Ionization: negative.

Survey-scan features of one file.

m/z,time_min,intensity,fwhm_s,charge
153.090,4.03,5.3e1,2,-
161.043,4.03,4.1e1,3,-
389.120,4.03,1.6e2,4,1
551.168,4.03,1.1e2,4,-
975.359,4.03,3.7e1,3,-
369.078,4.04,3.7e2,3,-
193.049,4.04,1.2e2,3,1
355.101,4.05,6.8e1,3,-
785.198,4.07,6.4e1,3,-
533.159,4.12,5.6e1,5,-
551.170,4.14,6.4e1,9,1
648.154,4.15,6.8e1,3,2
369.078,4.17,1.6e2,4,-
460.129,4.17,6.5e1,3,-
370.087,4.17,4.1e1,2,-
130.085,4.18,7.1e1,4,-
352.096,4.18,4.7e1,4,-
172.098,4.18,4.2e1,3,-
209.042,4.19,2.4e2,3,1
133.012,4.19,1.4e2,3,-
703.014,4.19,4.8e1,3,-
659.107,4.19,4.3e1,3,-
163.039,4.20,1.3e2,3,-
225.039,4.20,1.0e2,3,-
207.027,4.20,9.5e1,2,-
149.021,4.20,9.0e1,2,-
208.035,4.20,8.1e1,4,-
152.047,4.20,8.0e1,3,-
115.002,4.20,7.4e1,3,-
469.977,4.20,6.3e1,4,-
150.027,4.20,5.3e1,4,-
164.044,4.21,8.3e1,4,-
137.011,4.21,7.5e1,8,-
769.191,4.21,3.6e1,4,-
389.122,4.25,7.5e1,5,-
593.141,4.26,1.5e3,4,1
402.084,4.27,5.5e2,3,-
404.080,4.28,6.8e1,3,-
420.034,4.29,1.2e2,3,1
335.038,4.29,5.4e1,3,-
441.283,4.36,4.6e1,3,-
753.218,4.37,1.9e2,3,1
385.183,4.39,2.3e2,3,-
530.104,4.39,9.4e1,3,1
431.190,4.39,9.1e1,3,-
402.088,4.41,2.2e2,3,-
523.211,4.41,4.2e1,5,-
521.202,4.44,8.6e1,4,-
739.204,4.44,6.5e1,3,-
797.315,4.46,1.1e2,3,1
617.255,4.46,3.8e1,3,-
829.307,4.46,3.5e1,3,-
813.311,4.47,1.0e2,4,1
563.125,4.47,3.7e1,2,-
477.041,4.52,3.9e3,2,-
446.037,4.52,1.3e3,3,-
447.046,4.52,8.7e2,3,-
480.058,4.52,7.3e2,4,1
1008.031,4.52,6.8e1,3,-
557.015,4.52,5.5e1,3,-
979.094,4.52,4.9e1,3,-
956.111,4.52,4.5e1,4,-
478.056,4.52,1.2e3,4,-
479.056,4.52,8.5e2,4,-
448.059,4.52,6.0e2,4,-
509.048,4.52,1.9e2,4,-
575.976,4.52,1.8e2,4,1
543.053,4.52,9.5e1,4,-
547.988,4.52,4.7e1,4,-
450.068,4.53,8.6e1,3,-
739.196,4.54,3.7e1,6,-
473.161,4.56,4.4e1,3,-
501.151,4.56,4.3e1,4,-
431.186,4.57,7.2e2,3,1
530.104,4.57,2.7e2,3,1
485.107,4.57,9.2e1,4,1
753.222,4.59,6.0e1,4,-
116.928,4.60,4.9e1,33,-
577.139,4.61,4.5e3,3,-
578.152,4.61,1.5e3,4,-
677.073,4.61,2.0e2,4,1
1155.306,4.61,9.3e1,3,-
580.154,4.61,8.5e1,4,-
676.067,4.62,2.4e2,3,-
565.186,4.66,1.2e2,4,-
607.158,4.68,5.6e1,3,-
521.197,4.69,1.8e2,4,1
359.149,4.69,7.2e1,4,-
781.288,4.71,8.8e1,2,-
533.159,4.79,1.1e2,3,-
717.265,4.79,4.8e1,8,-
341.117,4.79,2.2e2,4,-
353.103,4.79,6.6e1,4,-
389.122,4.80,9.0e1,5,1
395.001,4.88,8.0e1,6,-
193.049,4.88,3.9e1,8,-
483.988,4.89,2.3e2,6,1
455.997,4.89,1.1e2,5,-
732.052,4.90,1.7e3,4,1
703.103,4.90,4.8e2,4,-
730.045,4.90,3.3e2,8,-
701.123,4.90,2.2e2,2,-
165.051,4.90,1.1e2,4,-
702.110,4.90,1.1e2,4,-
309.099,4.90,6.4e1,3,-
505.128,4.90,4.2e1,5,-
223.041,4.90,2.2e3,3,-
339.068,4.90,8.5e2,3,1
164.042,4.90,7.3e2,5,-
224.062,4.90,6.4e2,5,1
208.034,4.90,3.5e2,4,-
438.991,4.90,3.4e2,4,1
179.068,4.90,2.9e2,5,1
222.052,4.90,1.4e2,6,-
223.416,4.90,1.1e2,2,-
1073.139,4.90,9.8e1,3,1
737.055,4.90,8.2e1,5,-
163.039,4.90,6.7e1,4,-
239.056,4.90,6.3e1,4,-
711.128,4.90,5.0e1,4,1
166.061,4.90,4.8e1,6,-
705.103,4.90,4.6e1,3,-
178.062,4.90,4.6e1,3,-
807.300,4.90,3.7e1,5,-
677.124,4.91,1.7e3,5,1
427.097,4.91,3.4e2,8,-
731.051,4.91,2.7e2,8,-
517.130,4.91,1.5e2,5,-
149.023,4.91,1.3e2,10,-
401.120,4.91,9.7e1,9,-
728.064,4.91,9.6e1,4,1
209.044,4.91,6.5e1,5,-
338.060,4.91,6.2e1,3,-
1070.111,4.91,6.1e1,4,-
116.927,4.91,5.4e1,14,-
718.085,4.91,5.2e1,4,-
695.142,4.91,5.0e1,5,1
1057.168,4.91,4.9e1,3,-
1072.126,4.91,4.9e1,3,-
207.027,4.91,4.4e1,5,-
1041.171,4.91,4.2e1,3,-
561.124,4.92,8.8e1,4,-
445.108,4.92,8.5e1,9,-
665.127,4.92,5.2e1,5,-
455.041,4.92,5.1e1,5,-
456.003,4.93,1.0e2,4,-
810.122,4.93,4.8e1,5,-
137.008,4.95,5.6e1,60,-
577.151,4.96,1.1e2,3,-
533.158,4.97,6.8e1,4,-
704.107,4.98,7.8e1,2,-
420.989,4.98,4.6e1,4,-
133.012,4.99,6.0e2,4,-
115.001,4.99,2.6e2,4,1
421.991,4.99,7.2e1,9,-
525.992,4.99,5.2e1,3,-
455.034,4.99,4.1e1,4,-
463.934,5.00,5.4e1,7,-
465.933,5.00,5.3e1,4,-
134.019,5.00,4.3e1,4,-
143.950,5.00,3.9e1,5,-
495.075,5.02,5.2e2,4,-
496.075,5.02,3.4e2,4,1
592.993,5.03,5.6e1,3,-
357.132,5.07,1.0e2,4,1
427.102,5.11,5.0e1,7,-
119.050,5.11,4.2e1,5,-
417.109,5.12,7.6e1,4,-
207.027,5.12,7.1e1,2,-
119.047,5.12,4.1e1,4,-
416.100,5.12,3.8e2,4,-
418.105,5.12,4.9e1,5,-
469.201,5.13,1.2e2,4,-
533.159,5.19,5.3e1,2,1
353.100,5.20,4.2e1,3,1
223.060,5.25,4.3e1,4,-
577.146,5.26,3.6e1,7,-
500.151,5.28,9.3e1,5,-
501.154,5.28,7.5e1,5,1
462.084,5.29,1.1e3,4,1
478.080,5.29,6.8e2,4,1
465.097,5.29,3.5e1,3,-
137.010,5.35,4.9e1,5,-
837.308,5.36,5.7e1,4,-
821.315,5.36,4.9e1,4,-
179.107,5.40,4.1e1,6,-
500.151,5.42,1.3e2,4,-
677.122,5.42,4.8e1,5,-
385.140,5.42,4.0e1,5,-
591.162,5.44,7.5e2,5,1
691.085,5.44,4.3e1,3,-
225.112,5.67,8.5e1,5,-
543.168,5.72,4.4e1,9,-
601.262,5.73,3.5e1,5,1
663.258,5.74,6.9e1,5,1
591.162,5.75,6.9e2,6,1
736.087,5.75,5.5e1,6,-
807.291,5.77,4.3e1,5,-
430.120,5.93,5.5e1,3,-
519.308,5.95,5.2e1,8,-
